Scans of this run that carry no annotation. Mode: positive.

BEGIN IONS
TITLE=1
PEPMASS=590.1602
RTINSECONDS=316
590.1611 100
588.1663 5
532.1510 16
531.1479 52
529.1487 3
472.1343 4
468.2510 5
344.1712 7
343.1650 7
303.1700 18
301.1559 4
180.1020 57
END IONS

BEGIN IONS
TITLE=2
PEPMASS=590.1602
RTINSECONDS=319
590.1608 100
588.1635 6
532.1518 14
531.1484 44
529.1534 4
472.1328 4
468.2495 9
344.1764 6
343.1671 12
303.1693 30
180.1021 71
END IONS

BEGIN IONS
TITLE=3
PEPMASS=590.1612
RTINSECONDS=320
590.1582 76
588.1634 4
532.1516 13
531.1472 37
468.2487 9
344.1717 9
343.1625 10
303.1686 50
180.1020 100
124.0767 6
END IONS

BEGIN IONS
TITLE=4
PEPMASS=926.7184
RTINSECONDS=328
926.7184 100
909.7013 1
908.6997 1
890.6888 1
646.4620 1
578.2299 1
377.2277 1
213.0936 1
181.1388 1
138.0516 1
136.0740 1
130.0707 1
129.0995 1
110.0691 1
102.0545 1
END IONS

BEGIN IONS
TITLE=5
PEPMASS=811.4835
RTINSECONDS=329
458.3731 11
457.3663 29
441.3658 8
440.3586 12
439.3564 39
421.3475 16
409.1602 6
403.3339 5
381.3171 9
313.2528 6
309.2632 6
287.2404 9
267.1446 6
227.1856 5
218.1626 6
215.1776 6
207.1760 9
205.0704 100
203.1797 7
201.1663 6
193.1595 9
189.1632 8
187.0581 31
177.1646 6
176.1497 6
175.1520 7
169.0478 10
149.1283 8
147.1135 9
145.0489 50
133.0997 5
129.1016 17
127.0371 14
109.1027 6
104.0537 7
97.0303 8
END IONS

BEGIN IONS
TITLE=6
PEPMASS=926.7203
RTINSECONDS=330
926.7172 100
876.4083 7
874.4689 6
866.0410 6
834.1514 10
826.1195 9
814.3050 7
750.3860 6
670.2475 7
626.3401 6
601.3344 7
599.9882 7
484.3110 6
441.2069 6
409.1614 10
398.1957 7
391.1930 7
360.1642 6
310.2069 8
294.8752 6
290.0904 6
284.1011 6
244.0913 7
240.0974 7
231.1106 11
229.0977 7
228.1329 10
216.0991 6
204.0888 9
186.0907 7
173.1007 6
171.1132 9
159.1183 6
159.0924 9
129.1026 11
102.0568 6
END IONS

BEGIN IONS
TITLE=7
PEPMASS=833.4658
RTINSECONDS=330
833.4670 100
824.5726 7
799.7196 10
755.4054 7
688.5805 6
669.9678 9
632.7094 6
622.3221 6
571.3284 8
488.2733 7
483.8578 6
480.2363 8
445.2943 6
394.8640 7
361.0400 9
353.1836 6
314.1396 6
300.1250 6
293.1339 6
271.9305 6
256.0891 7
255.1537 7
245.0753 8
219.0807 6
217.1394 7
216.0963 6
213.1658 7
209.1008 8
201.1429 7
172.0754 7
171.0746 7
130.0470 9
129.1013 21
120.0786 6
86.0943 7
84.0450 6
END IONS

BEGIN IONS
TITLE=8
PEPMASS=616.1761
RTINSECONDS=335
616.1752 100
614.1801 6
559.1714 3
558.1663 14
557.1632 46
555.1696 3
498.1506 3
END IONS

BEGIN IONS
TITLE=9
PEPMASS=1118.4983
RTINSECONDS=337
1035.1984 4
618.1838 11
617.1812 43
616.1741 100
241.1262 6
216.1011 4
212.1021 5
204.0822 4
136.0751 4
126.0521 6
END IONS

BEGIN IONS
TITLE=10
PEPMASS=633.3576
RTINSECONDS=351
633.3555 100
616.1846 4
583.2604 5
412.2524 4
411.2516 10
407.1071 4
335.0049 4
328.2390 5
291.1602 4
275.1169 4
274.1120 10
254.0371 4
245.8430 4
243.1424 4
235.0975 4
231.2318 4
226.0551 4
216.1203 4
183.0628 8
164.0378 4
157.1560 4
157.1013 3
151.0327 4
149.1337 8
148.0964 5
145.0991 4
144.0980 8
135.1159 5
130.0863 11
122.0238 6
117.0738 4
109.1114 4
103.0043 4
95.0867 4
91.0541 5
85.0282 7
END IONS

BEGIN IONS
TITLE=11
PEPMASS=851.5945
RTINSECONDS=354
851.5953 100
668.4804 15
667.4701 18
607.4163 19
554.3917 20
495.3295 10
494.3313 11
469.3019 8
442.3023 7
441.3031 20
413.3124 6
412.3000 7
411.2982 20
395.3001 6
383.3042 6
381.2445 19
328.2227 13
311.2101 8
310.2144 19
299.2147 15
298.2131 64
282.2161 8
268.1606 6
253.1951 12
247.0783 6
245.1894 10
227.1807 7
225.1982 6
199.1833 10
197.1287 7
187.1428 6
187.0618 13
185.1265 45
127.0390 8
103.0447 6
86.0944 9
END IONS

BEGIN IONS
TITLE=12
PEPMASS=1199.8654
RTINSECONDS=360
808.5799 6
807.5778 9
433.2908 28
417.2852 5
416.2837 22
415.2809 100
208.9317 5
END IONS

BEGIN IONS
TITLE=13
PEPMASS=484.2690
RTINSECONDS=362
484.2705 69
469.2456 7
299.2592 8
212.1389 15
211.1336 100
210.1273 9
198.1216 10
197.1179 90
196.1107 6
END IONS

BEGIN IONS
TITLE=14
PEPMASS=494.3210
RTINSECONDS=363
381.9520 4
318.2180 4
193.1597 4
184.0728 100
117.0742 4
END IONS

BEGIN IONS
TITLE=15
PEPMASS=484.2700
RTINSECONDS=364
484.2696 55
299.2548 6
212.1383 16
211.1336 90
210.1290 11
198.1221 12
197.1186 100
196.1113 13
END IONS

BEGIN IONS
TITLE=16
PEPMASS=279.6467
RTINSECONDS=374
240.1010 38
234.9919 5
228.9768 11
220.8848 9
219.0573 5
217.0730 5
216.9789 59
210.9692 6
208.9740 5
203.0574 6
198.9671 11
190.9656 35
185.0804 5
184.0732 100
181.0283 14
180.9567 15
179.0229 11
172.9532 15
167.0249 8
166.0628 8
165.0059 9
162.9468 26
161.0152 5
154.9431 5
151.0090 5
147.0425 6
146.9952 10
136.9310 18
135.9239 8
130.9983 8
124.9988 58
118.9228 5
110.9758 21
104.1057 12
98.9834 12
86.0961 8
END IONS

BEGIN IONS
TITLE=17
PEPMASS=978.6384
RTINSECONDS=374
590.3108 4
566.3186 4
544.3376 9
543.3253 28
542.3196 100
500.2742 7
484.2484 11
483.2484 44
337.2697 4
184.0723 21
146.9818 12
END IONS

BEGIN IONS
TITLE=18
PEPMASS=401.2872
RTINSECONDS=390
401.2872 100
297.3012 10
296.2954 46
115.9562 2
END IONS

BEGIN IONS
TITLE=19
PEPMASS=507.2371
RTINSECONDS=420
474.7227 6
470.2415 6
469.2229 22
452.2192 25
451.2135 100
433.1964 25
416.1872 11
415.1831 10
401.0154 5
400.8296 5
398.2568 5
393.9714 5
380.2470 6
377.1799 6
364.2773 12
339.2880 9
308.9448 5
300.1641 5
299.9851 5
283.2899 7
261.9706 6
247.0338 5
246.9888 11
228.9806 21
213.9740 5
208.9719 6
193.1126 5
190.9636 55
180.9624 7
179.9707 5
174.9900 6
174.9453 10
172.9511 11
136.9383 13
105.0713 6
98.9523 5
END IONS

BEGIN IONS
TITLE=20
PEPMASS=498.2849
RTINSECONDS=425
498.2846 33
212.1377 16
211.1338 100
210.1279 10
198.1224 6
197.1179 47
196.1120 7
END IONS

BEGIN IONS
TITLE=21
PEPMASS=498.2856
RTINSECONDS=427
498.2844 27
212.1369 18
211.1339 100
210.1272 10
198.1213 8
197.1176 54
196.1124 9
END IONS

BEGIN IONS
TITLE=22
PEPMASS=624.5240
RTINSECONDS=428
622.0286 100
558.0157 5
540.0057 13
477.9880 5
END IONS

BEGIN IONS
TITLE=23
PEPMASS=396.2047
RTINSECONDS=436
391.1988 15
373.2207 31
373.1938 25
372.1890 34
371.1845 72
369.1720 15
355.2112 28
355.1820 16
353.1821 20
351.1596 19
299.1038 22
297.0960 27
289.0917 31
286.0928 17
284.0918 60
271.0847 16
229.0725 27
217.0527 30
215.0584 100
205.0142 28
203.0224 38
201.0438 33
191.0008 21
189.0407 16
189.0052 43
187.0262 23
185.0099 36
176.9846 17
174.9914 32
173.0121 23
170.9951 22
169.0518 24
158.9929 13
156.9773 15
145.0157 15
130.9994 24
END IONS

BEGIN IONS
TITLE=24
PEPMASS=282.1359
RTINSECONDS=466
270.1138 9
252.1254 59
243.1188 16
241.1138 9
234.1182 11
231.1176 50
230.8763 9
229.1214 21
228.1207 9
228.0986 10
226.8959 23
224.8769 10
223.1198 47
222.1163 100
221.1078 36
220.0999 9
219.0911 10
216.1096 18
215.1067 45
214.1018 84
213.8863 11
209.8887 9
208.0990 12
207.0920 35
202.0997 9
201.0931 23
200.0855 18
194.0861 23
193.0806 16
192.8704 9
190.8734 20
187.0757 17
178.0657 9
145.0882 11
117.0568 11
97.0637 9
END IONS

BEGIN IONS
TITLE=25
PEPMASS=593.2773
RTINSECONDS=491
593.2755 100
591.4620 1
565.2625 2
564.2394 2
536.2587 1
535.2558 2
534.2584 9
533.2593 29
533.1894 1
515.2513 1
505.2335 5
492.2458 2
489.2354 2
473.2357 3
461.2275 3
447.2142 1
446.2089 2
433.2387 1
411.1422 1
389.2120 1
383.7248 2
375.1940 1
212.0106 1
171.0660 1
END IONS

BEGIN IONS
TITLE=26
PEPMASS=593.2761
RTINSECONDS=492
593.2772 100
590.1727 2
565.2822 4
552.6990 2
548.1168 2
535.2555 4
534.2573 9
533.4656 2
533.2563 19
521.2214 2
506.2308 3
505.2274 2
504.2375 2
492.2449 4
491.2116 2
462.2350 3
461.2506 3
460.2744 2
460.2217 4
448.2272 2
433.2398 2
369.7043 2
364.0006 2
357.9573 2
353.1256 2
350.0179 2
311.3050 2
309.1861 2
262.9992 2
241.0236 2
217.1465 2
212.9697 2
209.1007 2
167.1387 2
155.0868 2
87.0451 2
END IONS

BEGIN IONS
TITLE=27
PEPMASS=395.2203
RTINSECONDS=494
367.2019 17
349.1915 15
348.1910 13
327.1609 12
313.1643 12
213.0438 12
209.0813 15
203.0247 22
199.0254 25
195.0693 16
191.0031 56
189.0069 64
187.0271 15
185.0121 23
181.0495 14
177.0072 27
176.9859 28
175.0245 20
174.9916 100
173.0107 30
170.9959 44
169.0503 16
167.0353 23
165.0054 16
163.0246 16
161.0102 14
160.9765 15
158.9949 21
156.9831 18
148.9613 24
145.0170 25
144.9968 12
140.9863 14
134.9966 13
130.9983 22
116.9767 19
END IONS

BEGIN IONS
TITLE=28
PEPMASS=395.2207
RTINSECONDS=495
367.1952 9
349.1868 9
347.1908 12
331.1761 10
313.1682 14
209.0863 18
201.0249 10
199.0270 18
195.0694 14
191.0008 17
189.0059 68
187.0252 15
185.0098 15
181.0524 11
179.0015 9
176.9852 32
174.9898 100
173.0087 19
171.0312 11
170.9966 31
169.0144 9
165.0203 12
158.9960 24
157.0179 22
156.9811 14
153.0206 9
150.9599 11
148.9596 15
145.0171 16
143.0010 17
140.9849 14
132.9975 21
131.0014 13
118.9749 9
116.9719 29
98.9727 10
END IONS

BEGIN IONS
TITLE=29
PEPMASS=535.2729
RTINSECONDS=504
535.2728 100
520.2369 7
514.6672 7
509.2857 8
507.2706 21
494.2416 5
493.2296 6
477.3465 7
447.2170 6
436.9906 6
435.2461 18
434.2475 6
399.1820 6
368.8139 6
367.7421 5
363.1708 5
350.7194 5
339.9093 5
307.1157 12
282.2829 6
282.0687 6
251.0629 6
233.9180 6
135.9701 5
123.9531 5
95.0852 6
END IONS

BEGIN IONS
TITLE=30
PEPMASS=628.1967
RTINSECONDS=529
445.1324 10
437.7659 6
429.0927 15
373.0798 33
372.1018 10
371.1021 40
361.0218 8
360.0304 8
359.0312 37
358.0749 7
357.0718 25
356.0728 36
355.0713 100
342.9486 6
341.0205 12
305.0258 9
302.0620 8
301.0662 9
300.0601 22
299.0623 87
297.0811 13
286.0099 13
285.0092 45
281.0480 22
268.9883 17
268.0049 9
267.0079 12
227.0480 11
227.0233 11
226.0453 9
225.0430 57
224.0628 17
223.0629 70
207.0339 7
167.0533 11
149.0438 13
END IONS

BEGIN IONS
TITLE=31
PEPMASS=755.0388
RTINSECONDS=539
737.4898 58
732.7214 33
717.2017 49
680.4831 51
679.4624 58
657.0958 33
621.4127 53
603.4161 34
602.0174 34
591.4756 43
590.9074 43
563.3729 100
506.3438 37
505.3325 73
464.8792 35
449.7896 34
447.7254 38
425.2998 43
423.0245 39
407.2979 32
389.2440 77
381.0335 39
371.2458 75
331.2115 59
313.9065 32
284.8127 34
258.0479 33
233.9738 35
197.1185 35
194.1173 35
192.0457 34
186.1276 43
144.0607 34
115.0761 35
END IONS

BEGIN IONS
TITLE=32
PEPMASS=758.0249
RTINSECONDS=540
758.0192 100
737.5080 11
679.4745 5
639.7936 6
622.4407 6
621.4713 7
621.4146 8
563.3751 18
561.6301 6
507.3748 6
506.3398 8
505.3395 5
499.8056 6
489.4071 5
447.2923 14
428.7467 5
403.3123 6
339.2910 6
295.1991 7
279.1238 5
274.1773 5
262.8401 6
257.1670 5
244.9224 5
233.1748 8
233.1478 5
184.0770 10
181.0849 6
179.1024 6
175.1297 7
116.0721 7
107.0850 5
END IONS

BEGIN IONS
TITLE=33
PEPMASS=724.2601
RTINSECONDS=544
687.2135 4
686.2451 7
685.2352 53
684.2374 38
683.2338 100
667.2012 8
END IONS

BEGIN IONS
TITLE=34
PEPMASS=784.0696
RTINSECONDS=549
737.5025 44
679.4955 26
679.4541 37
663.4373 27
660.9883 22
622.4480 21
564.3858 28
564.3544 18
563.3712 43
505.3351 48
498.6939 19
482.6998 20
454.8471 21
448.3064 26
447.2924 58
446.8877 21
389.2503 33
368.7053 22
366.0589 18
355.9327 20
331.2141 25
327.9235 26
312.9458 24
309.1421 18
284.8160 42
271.1131 20
255.1565 23
251.1886 33
236.0418 20
233.1761 42
189.1091 22
175.1321 100
157.1215 41
140.9597 21
117.0914 21
95.0835 26
END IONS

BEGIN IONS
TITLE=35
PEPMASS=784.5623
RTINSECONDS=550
739.5322 34
737.4977 44
681.4756 41
680.4659 42
679.4697 43
622.4297 28
621.4208 48
567.9249 21
564.3749 29
563.3757 67
561.3679 25
511.2800 23
505.3389 86
457.1927 30
456.9549 32
448.2967 28
447.2961 90
429.2811 23
421.7312 24
389.2453 37
363.2914 21
333.0727 27
252.0515 32
251.1889 23
233.1759 39
231.1546 22
213.0628 23
193.9859 28
184.0743 51
175.1342 100
140.0725 28
136.0599 23
117.0881 54
103.0794 29
END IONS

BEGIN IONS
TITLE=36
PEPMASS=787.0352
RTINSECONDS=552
787.0427 100
784.5511 7
777.5573 7
773.7443 9
737.5174 11
680.4670 7
679.4631 9
622.4328 13
621.4083 11
563.3770 23
527.9484 7
505.3224 11
503.3187 10
482.9502 7
463.2263 10
447.3388 10
447.2916 14
390.2573 7
389.2646 10
331.2158 7
300.8327 7
229.9030 10
208.9165 8
190.1346 8
184.0741 8
118.0873 9
END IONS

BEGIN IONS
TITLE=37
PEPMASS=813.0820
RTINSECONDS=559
796.5522 42
795.5389 62
737.4990 76
735.4979 27
680.4555 45
679.4624 69
661.4534 29
643.9939 23
622.4191 44
621.4102 100
564.3698 39
563.3857 81
561.3654 21
554.3881 29
506.3382 22
505.3399 84
503.3140 50
447.2918 59
445.2816 61
429.2862 22
427.2328 22
411.7966 26
395.0130 22
389.2495 63
371.2395 40
333.0991 28
313.1994 65
284.8215 32
244.1629 25
236.8631 22
233.1730 37
199.1321 27
186.1168 33
184.8892 54
184.0719 55
175.1338 59
END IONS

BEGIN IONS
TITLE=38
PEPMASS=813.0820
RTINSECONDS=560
797.5652 26
796.5476 22
795.5566 22
739.5065 30
738.4991 33
737.5076 59
716.6479 22
679.4637 24
677.4404 22
622.4141 20
621.4246 68
563.3848 42
561.3600 20
505.3347 61
448.2983 29
447.2914 67
429.2805 19
425.3154 22
390.2555 23
389.2571 72
371.2411 23
350.2687 22
331.2170 35
313.1997 39
284.8125 26
255.1569 21
242.1814 20
234.1790 36
233.1812 59
197.1238 24
186.9785 21
184.0791 33
175.1325 100
158.1367 22
157.1229 42
117.0874 43
END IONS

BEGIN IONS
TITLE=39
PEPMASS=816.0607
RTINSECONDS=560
816.0635 100
797.5461 5
795.5525 8
737.5181 3
681.4732 4
680.4760 4
679.4641 13
622.4081 4
621.4156 4
612.4191 3
564.3890 5
563.3820 9
546.3706 3
506.3359 4
505.3227 11
460.9802 3
448.2932 6
447.2925 15
442.2930 4
390.2472 6
389.2496 14
371.2415 6
347.8950 3
344.7924 3
331.0631 3
313.1957 4
296.1795 4
284.8133 3
283.8148 3
215.1371 4
207.9770 4
186.1269 4
175.1324 4
162.0573 4
150.0502 3
133.1069 4
END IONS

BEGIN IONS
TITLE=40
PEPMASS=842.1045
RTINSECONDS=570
798.5359 18
796.5492 42
795.5479 72
738.5052 57
737.5057 71
679.4718 77
678.4531 21
622.4214 43
621.4238 100
564.3816 25
563.3829 99
561.3665 26
505.3742 17
505.3333 98
503.3108 35
449.7118 16
448.2977 62
447.2905 76
430.2869 18
429.2840 17
425.3190 18
389.2473 42
371.2439 26
349.2606 23
285.8228 20
256.1610 24
233.1728 37
218.1080 16
206.1386 34
186.1244 27
177.1179 21
176.1357 27
175.1339 84
157.1211 19
117.0881 48
115.0749 42
END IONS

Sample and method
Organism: Mus musculus
MS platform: impact
Material: caecum tissue
Method: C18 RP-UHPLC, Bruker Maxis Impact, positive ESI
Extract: methanol-water (1:1)
Health: healthy
Data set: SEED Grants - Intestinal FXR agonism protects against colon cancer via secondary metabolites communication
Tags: SEED Grants, Mouse, GNPS, Metabolomics
